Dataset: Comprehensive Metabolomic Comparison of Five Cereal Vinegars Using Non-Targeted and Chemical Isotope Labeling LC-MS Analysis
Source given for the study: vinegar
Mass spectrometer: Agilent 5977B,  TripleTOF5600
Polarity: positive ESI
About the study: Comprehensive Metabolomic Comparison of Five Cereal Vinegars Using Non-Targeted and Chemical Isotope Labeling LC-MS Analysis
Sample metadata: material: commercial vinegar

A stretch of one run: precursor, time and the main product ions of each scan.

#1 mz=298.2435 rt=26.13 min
282.0500 100
249.9887 73
266.0269 39
191.9965 18
266.0167 18
206.0192 16
204.0076 15
73.0473 14
266.0399 12
192.0044 11
208.0214 9
265.0246 8
174.8472 7

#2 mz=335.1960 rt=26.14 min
164.1048 100
149.0265 19
214.9258 18
289.1258 16
146.0928 11
140.9177 7
266.9350 5
234.8252 5
224.9147 5
96.0416 3

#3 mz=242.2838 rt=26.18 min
242.2874 100
71.0892 22
97.9722 20
141.9590 19
72.9382 14
57.0716 12
130.1662 12
55.9386 12
200.8597 11
56.9436 9
100.9349 8
98.9772 5
228.8685 4
172.8598 3
71.9341 2

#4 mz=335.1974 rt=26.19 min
164.1077 100
149.0275 89
136.1091 42
233.1585 28
108.0481 25
164.0998 16
146.1027 15
214.9239 9

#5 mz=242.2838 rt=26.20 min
242.2804 100
141.9563 13
97.9673 11
172.8633 10
57.0722 8
56.9448 8
98.9771 7
200.8550 7
72.9386 6
84.9607 5
158.9657 4
140.9671 4
71.0898 4
56.9671 3
97.9751 3
79.0576 3
55.9373 3
69.0712 3
156.8685 3
122.9505 2
71.0837 2

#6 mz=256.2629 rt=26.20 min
256.2643 100
84.9611 21
140.9165 13
115.0565 10
214.9129 8
167.0694 6
182.1002 5
70.0664 5
55.9418 4
80.0457 4
139.0526 3
166.0554 2

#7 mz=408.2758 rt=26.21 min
408.2780 100
217.0479 15
251.0488 10
186.9316 9
156.8844 8
278.0868 6

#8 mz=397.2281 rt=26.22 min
337.2341 100
279.1224 58
251.0988 35
397.2263 14
351.1919 7
333.1854 7
250.0867 6
250.1046 6
97.9667 4

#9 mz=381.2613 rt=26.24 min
381.2654 100
93.0679 1

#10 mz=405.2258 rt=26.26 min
405.2255 100
214.9177 10
149.0226 4

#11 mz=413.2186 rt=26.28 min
353.1942 100
335.1928 99
301.1410 94
353.2132 82
241.0710 60
301.1251 37
129.0566 29
211.0664 28
179.0635 17
172.8643 11
317.1919 7

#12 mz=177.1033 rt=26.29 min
55.9383 100
72.9373 75
94.9015 60
56.9683 53
71.9325 52
72.9428 44
84.9580 35
56.9455 35
71.9527 31
82.9780 19
77.0409 18
131.0050 18
113.9646 17
90.9049 15
59.9324 12
128.9516 12
135.9241 6
127.0556 6
81.0361 5

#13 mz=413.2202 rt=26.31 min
301.1446 100
353.1854 83
353.2040 50
413.2241 18
98.9723 4

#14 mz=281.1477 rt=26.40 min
248.9823 100
265.0262 95
151.0275 61
149.0255 30
202.0489 25
203.0011 23
150.0160 21
121.0321 19
95.0848 17
84.9615 16
239.8669 16
235.1581 16
150.0273 15
221.8624 15
201.8803 15
191.0063 14
151.0206 13
101.0666 10
150.0592 8
122.0574 8
281.1449 6
205.0186 5

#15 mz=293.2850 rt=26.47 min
91.0561 100
149.0263 73
77.0413 36
84.9578 28
65.0402 23
247.2041 22
210.8705 20
133.9129 12
127.0047 12
62.0168 11
109.1006 11
210.9012 10
201.0482 10
181.0510 9
131.0807 8
53.0402 7
95.0780 7
172.8635 5
98.9750 3
95.0869 3

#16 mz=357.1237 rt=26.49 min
198.0348 100
87.0483 49
185.0645 32
115.0421 31
142.9736 26
273.0378 23
357.1201 19
172.9906 18
252.9764 17
229.0458 15
203.0024 14
170.9834 14
71.0868 13
268.9967 11
57.0727 10
73.0485 9
115.0356 7
273.0486 6
229.0650 5
202.9889 5
155.0136 4

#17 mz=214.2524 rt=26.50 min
136.0740 100
121.9913 95
131.9287 66
77.0373 50
90.9037 27

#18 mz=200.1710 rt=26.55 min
72.9411 100
55.9365 91
56.0537 73
71.9305 66
84.0802 63
126.0911 44
122.9478 43
182.1164 40
89.9394 37
154.0890 36
120.9537 32
76.9283 17
117.9305 16
140.9537 12
127.0524 11
70.0670 8

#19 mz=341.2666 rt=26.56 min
229.0375 100
152.0608 91
228.0847 83
265.0718 60
77.0403 58
277.2343 49
165.0739 47
65.0458 44
247.0520 35
181.0652 30
167.0862 28
153.0729 27
55.0549 16
175.0151 10
165.0630 9
91.0503 7

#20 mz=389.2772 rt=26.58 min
356.0755 100
267.9987 93
266.9980 35
251.9686 32
281.0520 23
73.0488 19
250.9635 13
74.0509 13
269.9803 11
223.0611 10
249.9899 10
133.0121 9
372.0963 9
355.0606 9
129.0555 8
248.9886 7
389.2728 7
282.0580 6
265.0222 6
222.9348 6
301.1413 5
207.0264 5

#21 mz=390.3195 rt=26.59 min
357.0659 100
268.9968 94
73.0470 24
266.9943 20
373.1020 18
355.2422 18
283.0548 16
157.0860 16
267.9965 15
282.0555 10
75.0486 5
69.0683 5

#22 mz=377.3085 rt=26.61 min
155.1042 100
170.1569 26
324.2689 21
157.0967 20
156.1112 20
171.1035 15
278.2151 13
56.9672 6

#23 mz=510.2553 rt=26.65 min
510.2526 100
363.1769 16
363.1954 15
285.1274 3

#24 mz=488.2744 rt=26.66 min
263.1376 100
70.0666 34
488.2722 25
323.1985 16
442.2141 4
86.1000 3

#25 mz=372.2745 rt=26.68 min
267.9976 100
251.9674 66
356.0771 60
266.9991 48
73.0487 33
250.9661 24
282.0487 23
129.0579 15
179.9654 13
281.0490 13
98.9903 12
355.0838 10
223.9440 10
74.0501 9
319.2204 9
286.0107 7
121.1008 7
93.0720 6
291.2242 6
111.0466 5
248.9988 5
129.0518 5

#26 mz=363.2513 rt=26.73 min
363.2462 100
217.0556 22
212.1269 20
211.1285 19
132.9070 7
261.0343 5
113.0248 2

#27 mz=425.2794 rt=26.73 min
425.2781 100
337.2316 27
361.2130 4
361.1996 2
353.2073 2

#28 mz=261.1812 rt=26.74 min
127.8861 100
84.9612 45
235.0617 37
56.9682 37
217.0485 36
201.8845 35
128.1036 35
127.8789 31
129.9632 28
111.8942 26
141.9572 22
122.0955 20
120.0818 20
55.9407 18
86.1005 17
117.0045 13
72.0459 10
70.0676 10
215.0871 9
142.1305 7
136.0722 7
59.0388 5

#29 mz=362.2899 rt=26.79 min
309.2396 100
295.2293 46
185.1203 44
129.0574 32
147.1151 17
295.2124 16
93.0661 16
129.0711 16
277.2106 15
111.0487 15
83.0481 13
181.1478 12
161.1268 12
95.0821 9
295.2456 8
67.0599 8
111.0405 5
95.0910 5
55.0560 3

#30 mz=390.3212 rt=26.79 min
268.9960 100
357.0675 93
252.9761 29
267.0167 27
73.0495 22
250.9874 17
268.0000 13
281.0515 11
155.1041 10
280.9698 8
277.2242 8
147.0663 8
209.0249 7
151.0472 6
74.0470 6
250.9636 5
97.1012 5
337.2630 3

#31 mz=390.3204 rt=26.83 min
268.9897 100
357.0737 90
252.9631 62
269.0034 45
266.9891 41
373.0871 38
357.0551 33
390.3159 28
73.0450 27
207.0201 24
251.9641 18
268.0059 14
73.0520 12
109.1039 12
373.1089 11
355.9330 11
155.0998 10
250.9816 9
147.0655 3

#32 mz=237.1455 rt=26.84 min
132.9035 100
165.8995 56
149.9078 42
131.0874 33
163.0384 20
149.0232 20
115.9613 17
131.0001 17
84.9612 15
116.0624 14
195.1137 13
183.9146 12
77.0428 12
165.0613 12
160.9013 12
151.9271 11
133.9175 11
129.0624 10
55.9349 10
98.9758 10
195.9026 10
191.0086 9

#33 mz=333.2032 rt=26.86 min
280.2225 100
232.8581 91
255.8624 72
128.8884 51
109.1061 47
232.8365 46
98.9806 45
72.9400 26

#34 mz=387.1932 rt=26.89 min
331.1310 100
175.0154 75
275.0687 17
387.1902 17
227.0483 5
83.0494 5
77.0382 4
231.0716 4

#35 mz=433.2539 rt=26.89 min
332.1329 100
388.1876 80
175.0141 64
331.1272 55
388.2029 29
276.0632 18
176.0217 16
231.0728 9
388.2241 7
276.0522 6
176.0112 6
232.0801 6
120.0869 5
275.0601 4

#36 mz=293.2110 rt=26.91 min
91.0532 100
247.0563 38
247.0385 38
105.0681 25
91.0599 23
201.0440 23
161.1249 20
84.9553 15
173.1381 11
149.0315 10
65.0373 7

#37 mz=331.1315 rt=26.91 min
98.9863 100
174.9870 21
313.0194 18
267.0200 8
174.9948 7
175.0075 7
84.9572 5
81.0704 5

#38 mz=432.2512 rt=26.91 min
331.1306 100
387.1924 68
175.0155 44
275.0674 13
231.0792 7
432.2525 6

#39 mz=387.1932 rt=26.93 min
331.1306 100
175.0157 86
275.0692 22
387.1900 22
231.0748 10
147.1174 6
77.0393 4
227.0538 4
128.0619 3

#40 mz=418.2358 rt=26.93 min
331.1263 100
387.1917 47
175.0143 37
275.0803 8
171.1001 6
355.2423 6
277.2242 5
231.0856 5
305.2383 4
129.0694 4

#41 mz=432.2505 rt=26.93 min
331.1299 100
387.1931 72
175.0148 40
275.0657 9
231.0764 7
227.0518 3

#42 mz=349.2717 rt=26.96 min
91.0578 100
98.9877 52
91.0505 17

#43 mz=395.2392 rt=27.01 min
395.2334 100
195.1039 65
354.2042 57
335.2239 41
335.2083 26
235.1344 22
359.2274 13
335.2433 13
218.8656 7
199.0163 7
170.9935 6
279.2269 4

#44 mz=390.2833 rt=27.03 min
357.0688 100
268.9948 65
373.0940 30
252.9594 26
155.1073 25
173.1226 25
250.9750 21
195.1409 18
277.2240 16
283.0461 15
73.0472 13
266.9892 9
109.1018 9
74.0531 9
224.9355 8
192.9983 8
251.9692 7
67.0610 5
283.0782 5
281.0517 5
159.1090 4

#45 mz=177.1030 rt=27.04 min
72.9378 100
55.9377 63
135.9251 38
71.9561 36
94.9006 35
117.9315 28
71.9286 27
149.0168 23
65.0410 19
91.0604 18
90.9069 18
59.9354 15
56.9703 14
96.9589 14
89.9410 13
82.9786 13
56.9418 11
113.9578 10
57.9373 7
103.0512 5
84.9585 4

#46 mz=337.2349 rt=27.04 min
337.2299 100
207.0230 6
130.0549 4
109.1038 4
319.2148 3
159.0056 2
149.0944 2
91.0556 1

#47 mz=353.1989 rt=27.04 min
335.1848 100
136.9222 21
84.9582 13

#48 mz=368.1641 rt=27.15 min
238.0638 100
55.9386 19
113.9787 16
240.0759 16
170.0105 10
72.9387 9
101.0603 5
158.9389 3

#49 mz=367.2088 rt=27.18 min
208.1766 100
222.1873 34
307.8489 30
79.0557 21
55.0566 17
201.0472 8
171.8574 8

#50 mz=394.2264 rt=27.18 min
353.2027 100
223.1014 42
221.0870 6
217.0592 6
335.1903 5

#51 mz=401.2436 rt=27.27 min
242.1565 100
256.1664 44
270.1427 24
284.1773 13
145.0996 6
110.0641 5
214.1632 4

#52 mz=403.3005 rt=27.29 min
385.1055 100
151.1096 21
139.0079 20
295.0917 19
79.0563 5

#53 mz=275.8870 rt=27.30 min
148.9066 100
156.8883 77
84.9620 68
127.8897 65
160.8764 62
172.8606 43
230.8969 37
193.9117 34
51.9446 24
166.9175 21
257.2660 13
143.8587 10
132.0916 9
122.9736 9
112.8959 9
106.0803 8

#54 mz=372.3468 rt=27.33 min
268.0003 100
356.0732 79
266.9954 45
73.0484 38
250.9692 37
251.9688 36
282.0501 35
249.9812 29
178.9685 15
281.0471 15
74.0497 13
266.0176 11
286.0157 11
129.0550 8
268.9725 6
248.9863 6
130.0578 6
355.1107 5
273.2609 4
266.0267 3

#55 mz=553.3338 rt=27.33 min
553.3406 100
333.1487 72
333.1680 23
303.1463 15
187.0647 6

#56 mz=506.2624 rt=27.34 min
189.1255 100
191.1415 81
161.1379 73
175.1086 56
321.1789 55
149.0928 50
318.1433 36
135.0822 36
377.2505 34
232.1377 24
174.1088 23
171.1136 23
237.1167 20
146.1070 16
321.1982 12
187.1111 12
237.1319 7
159.0743 6

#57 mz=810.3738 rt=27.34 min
431.1939 100
793.3766 88
517.2057 78
810.3724 77
517.2338 63
603.2506 61
155.0716 61
241.1057 57
707.3031 52
345.1492 47
793.3357 47
277.1360 14
69.0372 10
173.0848 9
277.1239 9
259.1179 9
793.3019 8
431.2330 6

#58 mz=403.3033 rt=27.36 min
385.0778 100
385.0984 58
313.1045 45
279.2177 40
367.0735 39
313.0820 36
296.0732 26
261.2205 25
138.9961 24
92.0545 20
279.2351 17
111.0087 16
67.0566 8
81.0721 7
131.0832 6
95.0898 5

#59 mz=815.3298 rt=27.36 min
815.3214 100
453.1844 13
367.1363 12
281.0999 12
539.2028 8
453.1425 4
557.2315 3
471.1952 3
557.2065 2
195.0505 1

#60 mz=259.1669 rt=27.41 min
171.8558 100
199.8589 18
139.8645 18
72.9383 17
56.9426 16
81.0374 11
172.8486 6
169.1008 6
128.9509 5
111.0442 4

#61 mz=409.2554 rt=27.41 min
167.0416 100
80.9504 35

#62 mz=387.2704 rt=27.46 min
387.2708 100
295.2192 19
242.1456 3

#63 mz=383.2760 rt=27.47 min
383.2815 100
347.1749 4
200.8603 3
55.0550 2
347.1552 2
337.1909 2
